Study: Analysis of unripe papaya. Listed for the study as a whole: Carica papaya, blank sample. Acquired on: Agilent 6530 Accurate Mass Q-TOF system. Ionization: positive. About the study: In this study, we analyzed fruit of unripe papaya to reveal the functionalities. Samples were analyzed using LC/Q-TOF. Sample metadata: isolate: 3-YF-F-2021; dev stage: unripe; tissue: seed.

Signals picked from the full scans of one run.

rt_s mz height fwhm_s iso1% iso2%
1784 236.219 2.4e3 5 - -
1785 112.006 1.4e3 5 - -
1785 434.316 1.1e3 5 - -
1786 419.307 1.2e3 2 - -
1786 223.987 1.2e3 27 - -
1787 428.313 2.4e3 7 34 -
1787 230.244 1.2e3 38 - -
1788 836.585 2.0e3 6 48 -
1788 418.797 1.8e3 7 - -
1788 268.160 1.9e3 6 - -
1789 149.058 3.5e3 5 15 -
1789 434.318 1.2e3 6 - -
1789 493.353 1.4e3 4 - -
1789 284.183 2.8e3 6 27 -
1789 172.094 1.3e3 3 - -
1789 197.094 1.5e3 3 - -
1790 111.009 1.4e3 13 - -
1790 228.192 1.5e3 3 - -
1790 270.167 1.3e3 8 - -
1791 240.130 1.2e3 12 - -
1791 117.090 1.2e3 24 - -
1792 320.238 1.3e3 5 - -
1792 228.194 1.6e3 7 - -
1792 320.242 1.4e3 3 - -
1793 792.561 3.5e3 8 - -
1794 114.090 1.8e3 83 - -
1794 396.784 2.2e3 8 - -
1794 793.565 1.7e3 7 - -
1795 223.986 1.2e3 18 - -
1796 172.095 1.3e3 32 - -
1796 141.956 1.7e3 20 - -
1796 449.827 1.4e3 11 - -
1796 240.128 1.3e3 4 - -
1797 149.021 1.2e3 11 - -
1797 427.814 1.4e3 4 - -
1798 130.049 1.2e3 8 - -
1798 383.783 1.4e3 7 - -
1799 270.168 1.4e3 10 - -
1799 383.284 3.2e3 7 - -
1800 240.130 1.4e3 3 - -
